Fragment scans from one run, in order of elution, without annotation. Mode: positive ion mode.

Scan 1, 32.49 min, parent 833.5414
#Ion m/z	height
207.9728	5
281.1180	8
354.9998	19
356.1890	12
357.1410	6
504.1908	7
627.6406	8
647.5976	7
648.5256	30
649.5597	28
683.6000	6
704.4646	8
736.6622	12
746.6704	21
747.5748	100
748.6426	7
760.5809	9
770.5673	15
774.8026	7
797.5081	5
815.6835	12
816.5472	8

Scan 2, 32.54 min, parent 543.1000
#Ion m/z	height
271.1705	9
283.1058	16
423.0146	7
444.3785	11
455.2525	13
461.3464	11
467.5080	12
469.3524	7
479.3640	23
480.1356	10
483.1469	16
485.3504	20
496.3290	18
497.3924	29
499.2721	12
507.1493	10
508.2177	25
511.2292	100
524.4891	35
525.4318	90
526.3811	53
535.0309	8

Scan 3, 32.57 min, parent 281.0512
#Ion m/z	height
104.9565	8
123.1248	16
127.0332	3
137.1243	6
153.0798	4
169.1499	5
179.0749	6
193.0968	3
197.1855	4
205.1602	7
207.1286	4
217.2666	3
221.1461	12
223.0597	7
235.1870	14
237.1297	3
239.1976	6
244.1008	4
245.1095	19
253.1237	7
263.1413	100
264.1515	15

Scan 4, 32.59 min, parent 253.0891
#Ion m/z	height
100.0421	4
111.0435	6
123.1569	5
137.1646	4
147.1349	6
151.0959	5
169.0444	13
177.1859	11
179.0026	13
193.1203	14
194.1819	3
195.0024	77
195.9038	7
197.1067	6
197.7798	3
199.2285	5
207.2531	11
211.0557	93
217.1799	22
225.0908	6
235.1529	100
236.1051	13

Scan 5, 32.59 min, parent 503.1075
#Ion m/z	height
103.0768	3
119.0496	2
124.9131	3
147.0655	7
149.0450	96
167.0556	23
212.7981	2
221.0845	26
236.0925	8
239.0962	7
251.1499	3
267.7821	3
281.0515	70
299.0621	100
326.9667	12
341.0174	12
342.9942	4
344.9763	44
352.2489	3
359.0292	20
403.1042	3
415.0375	39

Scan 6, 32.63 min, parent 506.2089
#Ion m/z	height
155.0046	14
223.0462	6
282.0560	9
283.0115	24
284.1073	12
341.2438	13
342.3198	15
371.0237	36
416.3259	5
418.1055	10
419.2787	7
443.3077	19
446.2769	8
448.2481	10
460.5073	11
461.2906	100
471.2644	6
487.4870	27
488.4208	46
489.9621	49
491.1957	5
497.5526	8

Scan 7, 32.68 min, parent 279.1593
#Ion m/z	height
123.1319	2
148.9970	17
161.0145	2
167.0655	9
190.9371	2
204.9812	100
221.1317	4
223.1532	4
235.2068	2
237.1285	3
243.1181	10
251.2385	3
261.1154	24
262.0032	2

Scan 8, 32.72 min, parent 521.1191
#Ion m/z	height
184.0297	4
195.0096	5
222.9994	51
280.9605	100
297.0419	28
298.9729	35
320.7117	4
390.8428	4
448.7660	6
457.4059	5
458.3182	6
460.4673	8
461.3301	9
463.3669	10
475.2391	18
476.3749	18
502.4299	36
503.3340	81
504.3074	18
505.1327	15
511.7854	5
512.9969	5

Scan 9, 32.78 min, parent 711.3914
#Ion m/z	height
261.0471	2
365.2589	3
425.3996	4
455.1310	2
507.3812	3
517.3269	3
535.1527	2
580.2682	3
587.4357	4
613.6104	16
617.6995	4
622.9581	3
626.6245	3
648.7489	3
653.3784	100
654.2938	3
666.4651	6
667.3523	2
679.8319	3
693.5487	14
694.4014	9

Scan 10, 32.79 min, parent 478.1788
#Ion m/z	height
97.0648	68
100.1123	100
108.0623	62
111.0816	50
120.0253	63
179.1103	54
184.0721	54
389.1692	52
403.9556	48
416.4623	48
422.9029	73
426.7411	55
451.2589	60

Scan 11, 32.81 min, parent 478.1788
#Ion m/z	height
111.1091	5
114.9891	5
123.0437	10
127.0597	5
141.0713	6
165.0605	5
171.1590	5
237.0618	18
296.2167	5
322.3535	5
343.2676	5
371.1177	26
404.2795	9
415.2424	18
416.1107	8
417.9610	13
419.0217	8
420.2145	14
433.2695	100
433.9311	9
460.2216	63
461.2219	21

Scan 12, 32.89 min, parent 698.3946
#Ion m/z	height
184.0535	12
369.1429	18
392.3903	13
410.0556	9
433.2735	11
465.3227	22
467.5087	12
510.3901	9
513.6725	18
517.1637	12
525.3161	9
535.4288	11
557.6077	26
574.7152	25
600.6388	81
608.5112	9
617.4981	39
635.4239	17
640.7633	13
653.5129	43
680.5685	100
681.5493	49

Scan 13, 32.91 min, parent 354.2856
#Ion m/z	height
103.0354	100
175.0483	68
266.9641	13
309.1777	4
336.2617	8
337.1866	39

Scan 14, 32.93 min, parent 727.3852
#Ion m/z	height
365.1830	2
395.3982	2
522.9849	2
539.3912	4
586.5833	2
607.6698	20
629.5682	57
639.5250	2
642.5408	2
653.3698	4
654.4065	25
664.5409	2
667.5818	7
668.7246	9
669.3694	100
670.5114	3
671.4259	11
682.5688	4
683.8333	2
709.4463	17

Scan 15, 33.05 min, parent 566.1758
#Ion m/z	height
195.0965	10
265.1034	12
281.9771	9
297.1681	12
365.3343	16
370.3785	12
394.2474	8
407.2440	10
421.2699	8
425.1129	9
479.2724	10
493.4874	12
503.3888	25
507.3687	12
509.1976	29
521.6483	25
522.3932	46
523.3022	15
531.4258	8
548.5070	41
549.3598	100
550.5331	36

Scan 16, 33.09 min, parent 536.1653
#Ion m/z	height
147.0658	3
149.0450	49
167.0555	11
221.0843	11
223.0636	10
225.0425	2
239.0949	5
281.0515	77
299.0621	100
326.9660	4
341.0183	11
344.9767	14
355.0692	2
359.0290	14
415.0370	55
503.1086	7

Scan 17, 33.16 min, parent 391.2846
#Ion m/z	height
113.0472	40
148.9489	100
166.9550	23
233.0739	2
260.9525	27
279.0744	99
279.9265	2
373.2223	6

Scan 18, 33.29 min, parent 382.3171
#Ion m/z	height
103.0815	100
175.0663	56
210.1749	3
252.1906	2
267.2163	2
283.2178	2
322.1640	4
323.1165	4
324.1401	3
325.2706	2
327.2317	2
335.3171	2
337.2740	25
338.1921	2
346.2068	3
347.3581	3
364.2842	25
365.3115	13

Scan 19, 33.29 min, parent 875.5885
#Ion m/z	height
153.1282	7
163.1111	7
184.0734	50
185.0760	6
200.7608	3
205.1586	14
212.0660	6
214.0706	3
219.1745	100
282.1458	10
332.0973	3
334.1763	52
336.1901	5
393.4042	3
402.9153	3
407.2277	7
427.7840	3
491.7848	3
512.1746	3
552.3433	67
684.6415	3
770.5107	56

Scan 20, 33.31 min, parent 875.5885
#Ion m/z	height
219.1390	6
334.2230	6
366.2306	7
394.2175	12
496.2339	12
552.3400	57
584.3801	12
606.3300	4
612.3137	9
657.4543	4
662.4807	6
690.7336	9
714.4755	27
718.4640	3
770.5499	100
771.7681	3
774.5402	4
802.6443	11
819.4940	8
830.6823	6
843.6400	7
857.6764	9

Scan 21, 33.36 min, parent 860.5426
#Ion m/z	height
91.0532	8
110.0213	8
120.9663	50
184.0734	56
207.9981	100
225.8556	7
252.9087	8
351.7241	7
357.9062	7
364.6511	8
371.3288	7
372.2270	7
396.4332	7
417.1914	7
524.0280	6
529.0891	7
567.6639	6
593.6540	7
646.2039	8
646.2745	6
660.3684	8
773.4958	27

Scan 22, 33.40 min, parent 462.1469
#Ion m/z	height
381.2683	2
399.1638	5
417.3649	13
443.4181	4
445.0236	100
445.7753	4

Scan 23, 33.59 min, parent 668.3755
#Ion m/z	height
148.1204	4
215.1437	4
223.0516	18
224.0554	13
225.0583	4
271.2064	4
272.2086	7
273.2127	4
279.1152	10
280.1179	11
281.1209	5
433.1520	7
434.1581	20
435.1603	19
453.1269	4
454.1277	16
455.1284	14
509.1855	5
510.1887	22
511.1912	32
622.3125	11
623.3171	100

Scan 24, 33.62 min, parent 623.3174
#Ion m/z	height
239.0673	4
279.1478	4
295.1318	5
296.1864	4
321.0615	5
351.2347	4
352.2272	7
377.1520	11
378.1358	12
433.2351	65
434.2274	100
435.2056	22
453.2136	4
454.1931	7
509.2562	5
510.2674	16
511.2345	5
566.3508	20
567.3351	6

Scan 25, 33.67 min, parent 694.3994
#Ion m/z	height
184.0856	16
365.3466	4
371.2310	3
385.8896	3
505.3604	4
508.5543	6
509.4140	8
551.2913	10
579.6417	4
599.1116	4
607.6059	4
615.5743	3
621.4060	100
622.4396	12
631.5124	15
636.9934	7
639.2900	4
649.5876	10
675.3251	7
676.6223	7
677.6526	12
685.8147	5

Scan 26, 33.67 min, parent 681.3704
#Ion m/z	height
385.4134	4
467.4385	6
496.5492	6
503.4827	5
522.6173	5
534.1891	4
575.2823	8
607.5240	7
616.3394	6
618.6890	7
621.3064	100
622.3530	93
623.4939	9
625.2614	3
627.3136	3
635.5755	6
636.4506	4
637.8023	4
639.4178	5
644.8111	5
663.4237	10
664.5659	5

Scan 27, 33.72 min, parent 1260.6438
#Ion m/z	height
636.4331	7
673.3990	6
812.6948	7
857.5863	8
865.8966	3
874.6085	2
879.6161	4
912.6147	3
950.6033	100
1054.8625	6
1075.6615	4
1200.6371	6
1202.4957	13
1204.5372	4
1231.2859	7
1256.7019	6

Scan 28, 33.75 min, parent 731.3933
#Ion m/z	height
124.9998	5
132.1151	3
184.0733	100
185.0753	6
204.0079	3
219.1743	13
220.8320	4
289.9479	3
338.2506	6
357.7271	3
363.9039	3
396.0825	3
418.9482	3
430.3069	3
481.2817	19
484.4193	3
537.2369	3

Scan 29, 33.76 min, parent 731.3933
#Ion m/z	height
183.9821	61
184.9515	6
185.9271	4
338.2195	14
364.1369	7
447.2791	5
471.3347	4
481.3578	100
482.1478	6
547.6572	4
590.5808	16
621.4513	10
633.5527	16
641.3616	4
642.3403	5
668.4285	11
671.5018	5
686.2809	7
696.4327	9
699.5062	5
713.5286	42
714.7213	5

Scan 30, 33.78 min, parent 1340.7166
#Ion m/z	height
660.4344	10
696.3850	5
719.3405	73
720.3750	100
828.4193	4
836.5123	2
1079.9281	2
1085.0925	7
1104.8722	4
1121.0350	2
1151.2219	3
1178.8036	4
1227.7975	8
1237.0776	5
1243.8188	3
1253.2334	3
1256.1498	8
1282.8087	4
1289.3131	7
1296.9059	4
1322.6586	10

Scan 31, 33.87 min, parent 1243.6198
#Ion m/z	height
465.2635	5
509.2402	13
511.1038	3
567.3221	3
621.4274	82
622.4216	100
623.4594	80
777.7939	5
931.3137	3
955.7046	3
1037.8674	8
1114.5812	8
1158.4119	4
1181.9232	4

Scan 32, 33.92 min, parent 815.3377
#Ion m/z	height
183.9682	41
194.9153	89
195.9243	18
337.2109	25
461.3385	2
621.5148	3
629.6389	8
630.5552	31
631.5679	100
643.4384	2
675.6556	8
717.5875	3
772.3966	2
780.4733	4
797.6493	12
798.6652	37

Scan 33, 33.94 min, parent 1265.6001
#Ion m/z	height
643.3432	60
644.3157	100
645.3195	67
646.4489	2

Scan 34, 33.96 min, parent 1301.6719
#Ion m/z	height
632.0555	29
637.5930	49
853.7083	37
857.5525	42
928.0319	44
994.8876	89
1074.8275	48
1182.6250	41
1213.6353	25
1216.0602	54
1227.9443	41
1239.1758	45
1241.7212	58
1244.5365	68
1246.5376	38
1247.8649	36
1263.5573	37
1264.5068	29
1283.3339	100
1283.9888	62
1285.0660	64
1285.7214	40

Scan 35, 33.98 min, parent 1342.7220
#Ion m/z	height
341.3546	21
603.2218	12
689.5443	23
705.2276	35
707.2820	16
720.2541	100
721.3593	98
722.4001	58
733.5216	14
740.4500	33
844.2076	12
988.2896	28
1015.7301	11
1044.8203	12
1057.5956	26
1076.8671	15
1088.5194	42
1143.3824	35
1213.8809	29
1256.7969	40
1296.8164	21
1324.7723	21

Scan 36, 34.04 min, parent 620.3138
#Ion m/z	height
215.1326	2
223.0691	3
239.0660	3
245.0162	3
279.1543	5
295.1422	6
321.0374	5
351.2315	7
377.1340	14
433.1933	100
433.8995	5
453.1582	7
509.2252	13
565.3007	15

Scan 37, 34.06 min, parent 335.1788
#Ion m/z	height
193.0374	3
205.1134	5
213.1402	8
215.1397	10
223.0150	24
231.1949	2
243.1632	44
253.2180	2
271.2125	41
277.1117	10
279.1180	100
281.1364	6
283.2357	2
305.1649	4
317.2380	3

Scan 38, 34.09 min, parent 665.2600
#Ion m/z	height
221.0981	14
359.3111	39
375.2602	11
419.2388	14
445.3034	10
479.7268	9
488.4046	10
513.3308	11
522.5675	9
567.6328	11
572.4539	16
582.2682	11
603.1298	13
605.2905	29
607.4664	18
608.2446	21
609.3976	41
619.5341	13
621.3889	28
622.3014	100
647.5499	56
648.4468	50

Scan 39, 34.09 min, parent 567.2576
#Ion m/z	height
159.0801	8
160.0837	7
215.1431	13
216.1464	13
217.1496	7
223.0518	17
224.0550	16
271.2061	9
272.2088	16
273.2123	15
279.1150	9
280.1180	12
281.1209	8
377.0924	8
378.0945	19
379.0963	20
399.0671	6
454.1259	11
455.1295	19
510.1935	7
511.1909	37
567.2538	100

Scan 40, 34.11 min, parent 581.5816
#Ion m/z	height
147.1169	6
184.0735	3
239.0470	8
295.1096	4
337.0243	35
393.0871	49
413.0550	3
469.1181	24
525.1805	100

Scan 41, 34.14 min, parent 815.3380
#Ion m/z	height
116.9682	33
125.0002	4
184.0734	100
185.0775	5
195.0361	87
207.9980	2
630.5551	7

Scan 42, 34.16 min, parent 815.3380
#Ion m/z	height
183.9680	13
194.9371	100
594.4322	3
595.4221	3
628.5789	3
629.6364	41
630.5663	64
673.6155	2
674.5601	2
716.6632	3
796.5887	9
797.5254	7

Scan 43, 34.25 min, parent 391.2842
#Ion m/z	height
71.0855	12
113.0896	37
148.9850	98
166.9804	22
261.2013	19
279.1588	100
346.2310	2
373.2699	8

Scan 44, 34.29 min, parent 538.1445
#Ion m/z	height
281.0612	9
282.0134	4
283.0053	10
475.4047	3
492.4190	3
493.4557	8
504.4385	3
505.1055	36
519.5336	5
520.4678	16
521.1678	100

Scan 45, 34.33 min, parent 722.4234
#Ion m/z	height
100.1123	100
101.1156	32
102.1191	2
184.0735	16
623.3191	6

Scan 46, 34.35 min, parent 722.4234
#Ion m/z	height
184.0519	49
185.0647	5
450.4952	9
468.3219	8
478.3354	28
496.4300	100
537.4772	14
562.4950	6
579.5420	6
581.5391	7
595.6702	5
607.6721	16
621.3259	15
622.3970	42
623.3434	95
624.4568	14
641.5513	6
646.2509	6
659.5479	21
704.4938	66
705.4757	23
706.1473	6

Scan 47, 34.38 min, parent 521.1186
#Ion m/z	height
207.1166	9
209.2495	3
211.1830	5
223.0202	37
237.2629	3
281.0299	100
282.0749	3
297.0634	34
299.0234	34
300.1375	2
433.1615	4
434.1507	4
460.4247	2
461.5062	5
463.4529	3
475.3764	10
476.2414	15
485.4332	3
489.0946	5
503.1193	69
504.2159	3
505.0835	6

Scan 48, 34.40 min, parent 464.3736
#Ion m/z	height
106.8956	26
124.9998	38
137.1089	23
149.0237	100
184.0728	37
275.2860	24
348.0465	28
391.0771	49
400.9753	30
447.1302	80

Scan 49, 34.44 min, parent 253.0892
#Ion m/z	height
109.1030	2
139.1165	5
169.1167	4
175.1406	3
179.0605	6
193.0709	21
195.0218	43
197.1528	6
207.2579	8
211.0125	74
225.1910	5
235.1583	100
236.2068	3

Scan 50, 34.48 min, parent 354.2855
#Ion m/z	height
103.0717	100
175.0388	73
175.8158	2
266.9865	6
309.2762	3
336.3405	8
337.2320	34

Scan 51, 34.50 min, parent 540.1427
#Ion m/z	height
137.0922	3
281.1307	4
282.0160	3
283.3352	2
301.0723	2
327.0987	3
417.2771	3
435.2454	5
459.3846	5
477.3276	23
479.5611	3
480.5773	4
481.4553	4
482.3742	4
494.4592	6
495.3913	28
504.1981	4
505.3780	3
507.1489	24
522.0914	34
523.1738	100
523.9899	3

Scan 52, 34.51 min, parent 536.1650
#Ion m/z	height
147.0657	3
149.0450	46
167.0555	10
221.0845	11
223.0638	10
225.0428	2
239.0950	4
281.0515	69
297.0829	2
299.0621	100
326.9655	4
341.0184	9
344.9767	16
355.0699	2
359.0289	15
415.0371	54
503.1077	6

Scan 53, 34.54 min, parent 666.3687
#Ion m/z	height
223.0520	4
271.2060	4
272.2093	4
279.1149	6
280.1180	5
335.1770	4
336.1808	6
433.1535	3
434.1578	3
453.1233	4
454.1268	5
509.1854	12
510.1887	31
565.2484	2
566.2512	11
621.3102	7
622.3139	100

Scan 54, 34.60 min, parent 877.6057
#Ion m/z	height
163.1123	10
207.1747	2
219.1748	100
336.1924	60
346.1759	2
364.1874	25
396.2145	4
470.2290	9
498.2970	11
554.3599	10
660.4016	4

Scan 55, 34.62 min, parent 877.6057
#Ion m/z	height
219.0572	34
336.1791	7
346.1756	4
364.1008	26
396.1277	38
470.1729	66
498.3375	4
526.2314	10
554.4023	5
558.2288	35
576.2313	100
614.3314	13
632.2866	48
660.5006	10
688.3666	24
716.5149	4
720.4952	5
772.5958	13
776.3751	6
791.5116	3
832.5626	4
859.5157	3

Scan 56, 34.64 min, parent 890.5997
#Ion m/z	height
363.2582	15
385.2905	14
387.3927	10
487.1848	8
552.4496	21
553.4543	10
606.2469	47
705.7009	100
706.5607	9
714.6299	13
715.7960	9
771.6693	42
792.7651	10
803.6217	53
805.0074	12
808.7117	9
809.5991	14
827.4845	8
830.7318	11
831.8501	16
845.4326	22
872.6622	65

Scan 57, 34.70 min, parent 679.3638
#Ion m/z	height
184.0959	13
373.4247	7
493.5219	6
494.4460	6
495.3946	8
506.3102	6
561.4537	12
563.4655	8
616.5297	7
618.6211	8
619.5895	15
620.9099	7
621.6918	9
622.3677	9
633.4792	11
634.7485	6
635.4586	7
643.3933	6
660.6315	11
661.5491	100
662.5770	32
671.2753	11

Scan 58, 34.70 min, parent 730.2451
#Ion m/z	height
103.8567	4
150.0207	5
167.1096	5
184.0734	100
223.0629	6
248.1962	4
285.0074	9
299.0640	6
304.1970	5
325.6697	5
341.0189	7
355.0699	26
359.0297	11
362.0950	5
397.1987	6
491.9906	4
621.8267	6

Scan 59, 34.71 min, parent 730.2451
#Ion m/z	height
183.9937	3
206.9488	6
222.9880	20
267.0586	4
280.9998	13
297.0139	16
315.0084	3
341.0846	7
355.0259	37
371.0541	67
429.0529	100
445.0849	97
462.9956	3
503.1377	2
519.1219	11
589.6160	2
651.1003	6
665.7787	2
667.0851	43

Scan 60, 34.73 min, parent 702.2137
#Ion m/z	height
207.0457	9
223.0722	15
281.0222	6
297.0838	21
315.2266	4
355.1340	20
364.2330	5
371.0937	52
429.0700	59
441.2108	4
445.1894	100
463.1817	11
503.3391	5
517.5129	5
519.3200	9
561.7297	5
572.4083	5
644.2838	5
667.2154	86
683.8912	8
684.7766	22
685.5546	12

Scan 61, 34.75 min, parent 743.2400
#Ion m/z	height
195.0366	35
279.2263	16
465.4714	17
525.3076	19
549.6021	14
555.4497	20
570.6016	15
603.1633	22
644.7208	23
645.5935	29
649.4987	13
661.4171	19
683.5796	94
684.5990	39
685.5886	26
687.4517	15
697.4163	13
698.4530	100
709.5416	14
721.0726	17
724.6067	58
725.4921	67

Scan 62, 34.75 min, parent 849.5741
#Ion m/z	height
107.0493	2
163.1120	19
184.0732	2
203.1434	4
207.1743	6
219.1744	100
280.1303	2
336.1920	37
346.1766	6
364.1870	11
470.2282	2
498.2961	4

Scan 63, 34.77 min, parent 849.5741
#Ion m/z	height
219.1113	28
336.2258	3
364.1755	12
396.1749	47
397.0212	2
470.2044	39
502.1977	3
526.3898	7
558.2333	100
558.9186	3
576.2882	89
612.3368	3
614.2916	62
630.9718	2
632.2634	61
633.3819	2
664.5266	2
687.2507	2
688.4076	32
720.3735	30
776.4044	78
832.4429	65

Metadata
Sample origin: Mus musculus
Instrument: LTQ Orbitrap Velos Pro
Sample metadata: time: 2 days; method: lipidomics LC-MS/MS positive mode, LTQ Orbitrap Velos Pro; material: lung
Title: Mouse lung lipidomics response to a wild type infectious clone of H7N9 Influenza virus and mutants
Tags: omics, lipidomics, H7N9
